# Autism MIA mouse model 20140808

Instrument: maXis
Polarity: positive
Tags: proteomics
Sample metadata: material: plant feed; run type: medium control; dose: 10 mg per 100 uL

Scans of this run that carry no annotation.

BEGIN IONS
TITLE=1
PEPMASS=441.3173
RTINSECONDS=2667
142.076 15
206.221 18
241.214 12
277.721 14
283.257 15
326.063 12
327.206 13
343.180 16
356.163 15
371.160 34
372.173 12
373.266 13
377.277 16
390.062 18
399.248 13
408.711 15
438.204 11
438.299 16
439.147 25
439.362 11
439.516 13
441.318 100
END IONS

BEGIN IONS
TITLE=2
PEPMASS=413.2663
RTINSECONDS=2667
135.097 23
136.093 27
153.097 27
163.122 20
169.072 31
174.129 26
218.086 28
219.107 28
229.002 19
235.097 20
276.209 30
291.169 27
309.874 32
331.165 27
348.076 27
369.273 23
371.160 43
381.162 22
386.215 22
393.362 20
411.297 28
413.267 100
END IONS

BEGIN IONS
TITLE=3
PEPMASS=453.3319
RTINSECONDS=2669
149.105 37
150.046 36
171.069 39
187.036 49
226.220 32
227.127 33
300.873 26
325.152 41
331.150 26
382.293 27
383.293 35
390.055 33
405.168 46
405.276 54
413.262 34
415.312 43
432.332 29
438.449 32
451.296 53
451.332 35
451.409 33
453.335 100
END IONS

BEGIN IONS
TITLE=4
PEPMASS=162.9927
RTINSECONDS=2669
104.037 30
117.057 39
145.077 100
145.092 55
146.085 39
146.101 53
147.109 59
160.103 38
161.108 83
END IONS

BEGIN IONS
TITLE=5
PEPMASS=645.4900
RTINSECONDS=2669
103.073 16
184.123 18
209.073 17
235.134 18
248.183 19
250.970 16
261.933 17
298.112 17
339.864 19
345.224 17
371.178 33
373.197 18
391.210 18
425.301 27
507.142 25
579.229 17
642.404 19
642.479 26
643.442 36
643.496 24
643.559 16
645.499 100
END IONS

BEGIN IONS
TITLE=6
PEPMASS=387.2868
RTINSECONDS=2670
108.047 35
133.027 57
147.074 36
150.036 46
254.198 23
274.117 29
285.289 33
301.217 26
304.138 34
308.807 45
321.307 34
324.320 34
331.266 39
344.426 34
349.249 26
366.118 33
384.368 25
385.175 34
385.243 61
385.292 41
385.342 30
387.286 100
END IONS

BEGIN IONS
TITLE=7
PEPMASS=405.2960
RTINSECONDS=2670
117.958 16
122.096 18
145.103 18
170.214 14
174.086 18
184.074 25
215.109 27
264.262 17
303.223 19
307.268 14
324.277 8
343.264 10
363.224 16
364.282 14
365.194 17
367.181 15
385.370 9
402.761 25
403.216 9
403.268 17
403.316 32
405.298 100
END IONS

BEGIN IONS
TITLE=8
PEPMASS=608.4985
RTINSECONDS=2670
146.118 28
158.970 31
175.088 36
234.829 24
270.048 24
283.150 25
328.231 31
330.723 26
331.185 36
333.195 25
334.208 27
363.000 28
447.356 30
466.310 30
486.294 32
514.381 27
517.396 32
605.422 42
606.393 29
606.425 53
606.887 58
608.494 100
END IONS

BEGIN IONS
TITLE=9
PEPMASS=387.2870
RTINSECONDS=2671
102.130 22
104.982 17
133.098 18
165.166 14
184.974 8
210.920 14
263.264 6
279.228 5
321.200 5
331.264 18
333.126 10
344.131 12
367.284 17
367.341 9
380.726 10
383.985 8
384.286 19
384.381 19
385.167 5
385.238 7
385.302 15
387.286 100
END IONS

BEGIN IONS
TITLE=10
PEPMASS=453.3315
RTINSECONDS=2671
99.901 25
102.086 30
140.056 27
149.132 29
177.989 19
187.033 100
236.166 26
284.091 27
336.912 27
369.142 23
383.331 25
385.163 24
412.261 28
413.276 36
414.267 25
417.222 21
432.278 21
433.316 26
435.381 29
451.277 24
451.349 25
453.335 93
END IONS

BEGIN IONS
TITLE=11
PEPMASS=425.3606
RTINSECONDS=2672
127.113 20
142.050 21
149.047 18
176.079 21
188.152 26
216.227 14
222.905 15
271.086 18
295.815 19
308.381 13
345.331 18
357.144 16
358.140 15
359.146 14
363.122 14
409.020 18
409.374 18
422.337 17
423.194 34
423.285 15
423.314 19
425.362 100
END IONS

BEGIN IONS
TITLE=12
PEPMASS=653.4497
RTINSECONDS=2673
127.158 57
215.167 48
228.950 36
309.261 39
312.871 36
358.222 40
359.255 39
369.356 47
373.235 38
385.230 37
394.256 38
578.878 44
599.375 40
644.015 55
646.577 39
650.137 44
650.438 45
650.470 100
651.409 55
651.465 67
651.685 54
653.443 59
END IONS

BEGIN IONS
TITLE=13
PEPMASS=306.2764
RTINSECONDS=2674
91.056 13
92.058 7
129.986 5
135.159 6
158.975 8
202.122 6
212.238 23
212.833 6
213.240 6
223.086 5
232.203 6
265.158 5
275.102 8
281.953 7
287.042 8
288.145 5
288.172 6
293.167 6
304.169 6
304.263 7
304.300 100
306.279 49
END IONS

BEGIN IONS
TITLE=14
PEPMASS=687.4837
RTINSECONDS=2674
133.091 31
335.216 28
349.204 21
353.236 25
373.146 21
389.261 21
400.258 24
407.240 21
411.259 22
431.269 22
433.291 26
437.258 28
572.336 21
619.456 21
669.144 30
674.449 22
681.398 22
683.482 28
684.713 26
685.440 84
685.566 47
687.488 100
END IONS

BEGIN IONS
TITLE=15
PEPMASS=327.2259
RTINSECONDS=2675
144.144 22
144.945 14
144.985 14
158.955 16
173.971 12
183.112 18
184.169 12
214.214 14
260.743 13
267.235 13
267.264 16
283.836 18
284.292 100
285.297 33
286.294 15
289.159 15
312.171 13
325.115 16
325.162 16
325.212 21
325.271 16
327.224 61
END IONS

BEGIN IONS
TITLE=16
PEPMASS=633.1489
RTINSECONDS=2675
109.106 10
133.102 11
158.963 10
226.956 15
274.123 8
350.275 9
366.217 11
476.879 9
491.289 8
493.386 10
495.101 9
496.332 8
566.617 9
590.440 12
599.395 9
629.117 10
629.447 14
630.427 18
630.750 10
631.426 14
631.484 28
633.147 100
END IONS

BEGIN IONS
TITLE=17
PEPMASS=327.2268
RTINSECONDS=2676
112.063 12
116.106 16
142.124 14
146.060 19
186.220 16
192.789 14
282.210 13
284.294 100
285.068 8
285.295 34
285.941 9
286.291 20
287.295 9
303.154 17
324.209 7
324.968 9
325.208 20
325.272 27
325.327 12
327.226 74
END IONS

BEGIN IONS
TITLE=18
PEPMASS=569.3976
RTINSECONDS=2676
46.062 6
109.058 6
200.923 6
215.155 6
226.943 5
235.057 5
248.146 5
267.183 8
284.293 100
284.356 5
285.257 6
285.299 26
286.300 9
289.155 5
302.316 5
314.241 7
362.930 9
397.319 6
426.319 5
543.489 6
566.300 6
569.403 39
END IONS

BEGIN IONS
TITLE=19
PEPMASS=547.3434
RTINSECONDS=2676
182.064 25
189.174 32
209.044 25
266.985 36
282.147 31
295.234 28
317.143 27
323.100 25
351.240 27
363.167 24
415.157 41
415.336 25
429.334 28
430.258 25
459.208 25
511.323 36
529.650 39
545.248 27
545.367 100
545.445 26
545.500 54
547.351 30
END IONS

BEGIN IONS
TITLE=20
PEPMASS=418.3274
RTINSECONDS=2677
155.090 19
162.100 13
187.153 15
216.939 12
237.111 8
261.116 11
309.132 23
350.209 16
353.257 16
354.248 9
380.141 15
404.688 6
415.166 5
415.247 5
415.300 10
416.282 18
416.313 25
416.354 13
418.328 100
END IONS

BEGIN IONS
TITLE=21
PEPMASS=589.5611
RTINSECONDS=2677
176.068 7
189.076 8
221.119 6
251.030 6
283.100 6
294.118 6
306.277 100
307.279 28
308.290 7
337.157 6
359.259 8
364.150 6
365.187 6
406.238 6
449.302 6
550.075 6
554.385 7
574.433 6
586.415 7
586.453 8
587.411 14
587.518 6
END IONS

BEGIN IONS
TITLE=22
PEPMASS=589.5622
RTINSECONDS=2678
141.089 7
209.081 7
226.953 7
265.100 7
305.242 7
306.277 100
307.198 8
307.282 24
307.315 7
308.280 7
327.106 7
362.342 7
365.263 7
381.197 7
449.361 7
476.320 7
487.677 8
532.368 7
587.415 19
587.500 7
587.540 8
587.636 7
END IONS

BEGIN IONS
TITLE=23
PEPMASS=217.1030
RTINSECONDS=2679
145.811 23
160.073 30
187.085 23
190.117 19
200.923 17
215.121 15
215.147 9
217.106 100
END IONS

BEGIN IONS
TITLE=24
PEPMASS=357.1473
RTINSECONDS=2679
99.060 70
144.091 75
205.083 51
210.127 74
219.083 72
240.915 43
241.069 40
313.297 100
314.227 72
354.424 74
355.150 64
355.255 96
END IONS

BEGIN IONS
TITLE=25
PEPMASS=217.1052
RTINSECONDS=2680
160.078 21
171.084 14
190.128 22
215.132 20
217.104 100
END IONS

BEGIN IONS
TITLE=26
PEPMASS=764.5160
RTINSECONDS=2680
164.007 25
184.069 28
228.815 29
325.205 24
354.023 22
457.297 29
483.346 27
501.883 22
520.975 22
601.533 30
602.527 36
608.458 26
631.395 24
634.452 22
665.411 22
690.505 24
760.569 28
760.996 31
761.564 38
762.502 31
762.590 30
764.522 100
END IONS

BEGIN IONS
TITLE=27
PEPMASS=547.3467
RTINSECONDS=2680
163.077 32
184.923 21
262.146 25
264.033 21
279.132 32
317.139 23
371.163 35
407.142 24
413.292 23
417.796 26
417.828 34
426.915 27
478.336 25
479.376 27
481.246 23
482.259 26
533.337 26
544.241 26
544.404 50
545.398 100
545.477 23
547.346 80
END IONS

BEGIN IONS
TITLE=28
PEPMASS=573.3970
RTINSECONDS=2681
127.116 33
183.056 28
227.955 27
256.155 37
285.316 43
289.108 48
293.194 30
317.171 28
319.122 28
388.779 28
415.352 27
435.348 28
504.421 28
507.134 42
555.036 30
570.388 28
570.436 33
571.277 28
571.368 30
571.378 38
571.485 42
573.395 100
END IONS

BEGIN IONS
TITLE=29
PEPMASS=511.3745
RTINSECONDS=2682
99.086 70
125.106 48
129.982 50
216.139 51
218.121 49
226.947 49
243.149 52
265.959 56
266.251 49
344.216 69
371.930 86
374.223 62
415.226 48
420.887 46
425.326 49
442.299 48
444.282 100
467.342 85
508.357 50
508.418 46
509.145 51
509.337 94
END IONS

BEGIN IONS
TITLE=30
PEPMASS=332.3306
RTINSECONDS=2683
129.975 15
135.113 16
137.169 9
161.129 10
197.974 12
240.275 29
241.270 13
249.178 7
265.959 13
275.119 11
281.099 16
282.849 12
301.163 18
313.981 15
317.278 13
332.328 100
END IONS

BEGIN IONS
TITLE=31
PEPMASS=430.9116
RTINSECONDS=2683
129.991 25
144.094 31
158.965 29
203.131 33
214.130 23
226.953 100
227.952 24
243.118 29
245.076 27
265.885 29
306.268 25
315.205 27
323.229 29
333.162 34
347.289 25
371.167 32
374.974 32
375.217 29
389.199 34
428.315 28
429.286 33
429.321 33
END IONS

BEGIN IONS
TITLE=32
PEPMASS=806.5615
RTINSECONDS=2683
146.983 51
158.960 23
184.073 20
187.107 20
193.096 20
226.955 21
235.168 25
303.085 19
309.199 25
323.114 26
377.745 24
481.425 23
626.578 20
628.515 22
675.525 21
698.583 22
709.650 20
739.491 19
741.564 21
803.563 60
804.572 22
806.564 100
END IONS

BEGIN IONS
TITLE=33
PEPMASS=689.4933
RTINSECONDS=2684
183.137 15
222.122 14
263.116 17
299.239 15
329.206 15
407.184 14
409.252 17
416.277 17
439.216 14
453.312 18
489.339 14
517.387 15
598.427 17
606.457 15
609.454 15
623.423 15
652.417 17
673.242 16
676.419 16
686.458 22
687.481 62
689.501 100
END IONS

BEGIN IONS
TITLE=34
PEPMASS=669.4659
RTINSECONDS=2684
107.085 16
145.122 19
270.160 19
327.239 16
385.250 18
390.235 15
452.292 16
464.196 13
469.920 13
503.318 13
561.356 16
589.894 18
620.408 14
649.099 16
665.451 15
666.458 15
666.539 19
667.457 100
667.524 14
667.736 16
667.792 17
667.891 14
END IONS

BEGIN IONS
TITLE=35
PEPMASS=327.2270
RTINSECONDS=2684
83.886 14
102.092 14
130.122 7
163.867 8
172.186 7
183.118 7
196.122 7
200.821 8
214.205 7
253.184 9
280.236 8
282.705 7
284.295 100
284.937 5
285.299 27
285.340 8
285.948 6
298.126 7
325.116 8
325.215 31
325.273 17
327.231 32
END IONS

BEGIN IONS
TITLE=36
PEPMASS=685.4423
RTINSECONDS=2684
249.171 53
255.099 40
318.185 51
336.883 44
339.208 55
347.189 41
348.176 40
357.201 43
358.148 42
358.219 50
404.400 61
409.254 43
426.931 39
477.327 47
526.344 58
588.026 50
648.420 44
674.445 44
678.428 40
683.435 66
683.449 59
685.448 100
END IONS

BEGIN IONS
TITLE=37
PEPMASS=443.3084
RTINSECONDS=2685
147.065 30
162.085 26
208.168 26
210.181 27
253.099 27
293.113 31
306.272 29
321.176 32
332.708 24
361.014 27
372.160 23
373.166 26
374.165 25
381.391 22
389.242 28
392.146 22
393.353 23
403.321 22
440.317 26
441.317 100
441.357 52
443.312 90
END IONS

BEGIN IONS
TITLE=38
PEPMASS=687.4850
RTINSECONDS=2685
116.082 15
135.127 15
215.065 16
317.211 34
325.880 19
327.886 16
349.193 17
353.230 15
407.243 26
409.255 21
418.409 18
445.100 21
483.298 20
554.370 19
598.412 19
620.424 15
632.409 17
674.377 15
683.448 26
685.438 75
685.965 19
687.482 100
END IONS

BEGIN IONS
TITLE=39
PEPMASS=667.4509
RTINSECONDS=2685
226.953 24
269.013 15
300.941 22
305.075 15
365.894 14
381.289 28
385.231 16
393.191 16
571.100 14
597.356 15
602.418 15
607.902 15
628.404 14
650.421 15
663.523 24
664.447 17
664.511 24
664.523 25
664.965 17
665.418 20
665.481 17
667.451 100
END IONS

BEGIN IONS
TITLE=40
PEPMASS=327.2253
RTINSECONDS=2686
103.019 9
173.177 11
214.217 7
238.900 6
244.273 9
268.254 11
281.749 5
284.294 100
284.331 8
285.294 28
285.333 7
286.298 10
287.113 5
289.115 5
307.271 7
324.345 6
325.130 5
325.211 14
325.270 6
325.331 11
325.377 4
327.228 23
END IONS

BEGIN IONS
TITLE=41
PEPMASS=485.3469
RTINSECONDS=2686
122.093 20
129.988 15
179.065 15
202.117 14
202.779 14
204.138 14
227.022 17
235.149 14
260.172 19
285.296 18
307.756 13
311.290 16
343.194 13
353.241 15
385.198 13
390.286 17
438.353 14
482.263 14
482.372 13
483.296 17
483.382 13
485.350 100
END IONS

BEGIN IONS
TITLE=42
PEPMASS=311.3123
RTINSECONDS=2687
58.071 36
125.093 58
135.114 46
143.126 45
149.131 60
156.139 45
170.155 41
177.165 34
179.172 36
213.069 38
213.199 37
223.211 35
233.228 37
254.250 34
268.260 55
275.271 51
293.285 100
294.290 56
295.282 41
309.133 70
309.175 38
311.313 70
END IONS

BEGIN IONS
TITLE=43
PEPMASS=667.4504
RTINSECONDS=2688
129.989 24
223.120 19
226.951 20
229.809 27
233.204 18
283.271 23
325.873 19
335.057 18
367.334 19
373.243 20
382.300 18
385.238 18
389.238 25
413.316 18
447.285 21
664.504 25
664.636 18
665.324 21
665.395 18
665.437 25
665.476 39
667.455 100
END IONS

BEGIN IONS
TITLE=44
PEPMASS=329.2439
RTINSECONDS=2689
115.896 51
132.088 30
156.172 34
234.994 41
248.061 11
266.053 23
279.730 36
285.303 48
286.305 20
296.038 34
327.174 29
327.230 100
329.243 81
END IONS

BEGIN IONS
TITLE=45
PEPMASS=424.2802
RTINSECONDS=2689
67.934 57
91.059 97
176.113 82
218.918 79
236.974 69
308.912 71
313.164 100
329.098 62
329.224 69
357.204 52
359.139 61
367.166 69
381.278 66
385.191 74
385.241 87
402.231 59
403.333 48
421.234 66
421.324 54
422.186 69
422.229 66
422.345 80
END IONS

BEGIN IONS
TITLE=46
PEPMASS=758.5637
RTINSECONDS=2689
133.082 21
141.087 17
161.139 18
167.977 21
184.073 100
185.077 16
235.149 18
236.148 17
372.233 16
437.266 16
453.346 18
476.858 17
480.252 19
575.387 16
578.884 20
627.453 17
651.407 16
665.416 19
691.404 18
756.432 16
756.517 17
758.565 49
END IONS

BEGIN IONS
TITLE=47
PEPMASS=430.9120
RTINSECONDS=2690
122.061 20
129.989 18
158.961 23
165.084 17
174.131 22
179.063 20
201.174 22
226.953 100
227.957 17
229.095 18
261.226 22
268.181 24
300.887 19
327.236 25
330.283 16
347.175 18
356.212 16
369.287 22
370.283 16
412.314 18
428.305 20
429.318 49
END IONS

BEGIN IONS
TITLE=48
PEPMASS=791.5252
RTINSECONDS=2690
184.073 81
198.983 18
244.065 23
291.216 19
327.228 24
334.209 20
479.355 19
507.347 20
534.923 20
541.388 22
593.417 20
615.490 22
637.476 20
658.457 19
659.463 19
729.536 21
730.578 22
766.143 24
787.597 20
788.412 22
788.873 19
791.533 100
END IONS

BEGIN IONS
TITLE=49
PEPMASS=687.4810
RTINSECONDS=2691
222.909 16
243.161 16
253.165 23
317.193 19
319.197 17
322.217 22
338.271 17
347.226 16
398.959 19
403.045 23
405.240 17
485.299 19
493.293 17
517.400 17
605.415 17
617.424 19
618.591 16
672.417 17
684.455 28
685.431 97
685.574 32
687.483 100
END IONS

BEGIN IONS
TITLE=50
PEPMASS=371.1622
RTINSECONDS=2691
195.937 3
205.154 28
216.977 28
219.230 34
239.128 17
254.090 35
254.998 37
305.159 21
327.275 26
335.224 28
346.822 13
366.713 13
367.116 12
368.436 28
369.162 21
369.435 33
371.164 100
END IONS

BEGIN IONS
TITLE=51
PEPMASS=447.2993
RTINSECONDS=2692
135.097 19
164.114 26
188.104 24
216.154 22
217.141 21
230.154 34
231.183 19
243.953 19
244.892 19
245.170 20
246.163 20
351.233 24
352.348 22
375.232 21
381.239 21
381.300 29
386.222 26
389.230 25
407.140 25
445.306 20
445.351 31
447.297 100
END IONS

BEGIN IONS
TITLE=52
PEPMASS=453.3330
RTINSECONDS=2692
137.832 16
163.104 18
173.067 12
187.035 22
188.037 32
189.046 13
300.883 13
301.145 13
327.095 14
356.948 21
368.692 13
371.163 19
373.166 17
381.313 15
407.253 12
411.317 15
413.178 12
413.267 16
419.212 14
450.369 17
451.312 16
453.338 100
END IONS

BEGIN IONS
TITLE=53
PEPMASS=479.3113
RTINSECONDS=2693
118.051 19
123.091 18
170.957 18
177.051 21
188.101 20
200.086 23
218.147 20
235.201 19
260.193 20
282.281 19
321.233 19
367.154 20
371.159 21
373.170 21
410.917 19
431.290 21
459.387 25
476.350 19
477.279 26
477.346 22
477.395 20
479.315 100
END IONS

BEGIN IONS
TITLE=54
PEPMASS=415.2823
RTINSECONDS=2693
117.061 27
117.124 26
135.095 31
136.074 33
172.126 25
192.093 31
201.160 25
260.034 22
273.222 29
301.138 28
302.137 23
323.658 29
352.819 23
354.240 21
365.016 25
368.123 34
368.925 23
378.177 24
412.964 28
413.269 87
413.319 46
415.285 100
END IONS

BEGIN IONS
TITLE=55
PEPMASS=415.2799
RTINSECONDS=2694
123.045 15
135.095 13
136.096 17
148.070 23
170.154 12
195.065 12
202.126 16
277.025 18
278.218 12
286.137 17
301.149 14
305.243 15
309.136 16
325.736 15
345.187 14
349.193 20
365.677 19
371.165 22
375.274 12
413.273 34
413.313 23
415.279 100
END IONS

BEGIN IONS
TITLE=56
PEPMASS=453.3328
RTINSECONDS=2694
140.092 18
155.092 25
165.087 31
173.075 20
187.039 65
188.041 38
217.159 17
277.131 13
323.185 20
364.123 14
386.175 23
391.974 16
393.112 16
413.265 12
414.185 21
414.258 13
436.377 22
450.306 16
451.233 13
451.297 18
451.353 15
453.331 100
END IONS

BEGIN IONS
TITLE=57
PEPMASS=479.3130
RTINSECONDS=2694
225.111 19
235.140 24
239.238 18
258.177 24
283.274 24
286.190 19
297.134 18
315.664 21
372.160 19
392.210 24
403.312 21
409.291 21
413.286 20
414.309 19
431.361 22
435.252 19
436.240 20
444.311 25
476.337 21
477.353 18
477.402 37
479.316 100
END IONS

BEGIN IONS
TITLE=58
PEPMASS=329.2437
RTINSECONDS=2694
68.928 12
162.990 45
163.023 51
210.937 10
213.185 47
230.895 40
231.098 34
231.177 36
240.270 40
240.301 34
285.296 46
307.090 30
326.796 35
327.229 100
327.339 22
327.382 37
END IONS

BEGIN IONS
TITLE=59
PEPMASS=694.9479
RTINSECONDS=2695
138.009 26
226.944 28
269.167 32
335.209 28
357.136 52
384.329 30
389.128 29
415.203 32
479.293 26
518.404 32
518.821 29
575.500 26
626.481 28
629.422 58
660.980 32
673.484 27
678.065 35
691.455 77
691.522 42
692.452 69
692.518 79
694.947 100
END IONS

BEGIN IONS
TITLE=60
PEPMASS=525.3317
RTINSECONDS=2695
175.075 76
182.118 60
188.109 77
244.133 79
247.235 84
315.106 56
318.384 59
372.148 54
409.286 53
434.240 56
443.306 57
455.330 61
461.194 100
474.286 64
485.356 70
490.435 54
511.355 59
522.440 57
522.979 60
523.390 91
523.561 61
525.337 56
END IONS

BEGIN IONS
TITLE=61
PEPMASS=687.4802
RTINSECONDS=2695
123.120 21
272.171 25
335.221 16
339.193 17
345.863 22
369.226 26
373.231 17
391.244 26
395.217 18
407.232 17
436.294 20
489.360 25
584.505 17
607.417 18
632.364 17
675.188 21
683.423 19
683.493 17
684.451 19
685.448 65
685.529 17
687.476 100
END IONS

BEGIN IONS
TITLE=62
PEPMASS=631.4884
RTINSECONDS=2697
171.145 25
226.960 36
249.108 26
283.130 20
287.140 21
312.045 18
313.290 20
319.217 24
351.207 21
363.197 22
383.226 19
417.291 18
420.654 22
561.398 21
578.917 20
628.060 19
628.391 39
628.479 19
629.247 19
629.364 20
629.438 39
631.488 100
END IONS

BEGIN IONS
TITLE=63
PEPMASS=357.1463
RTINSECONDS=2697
172.085 19
229.179 8
241.035 22
265.239 22
268.299 12
313.293 17
314.209 25
324.366 29
332.295 26
333.071 20
334.063 30
338.172 16
342.222 19
353.222 5
353.873 13
355.229 22
357.149 100
END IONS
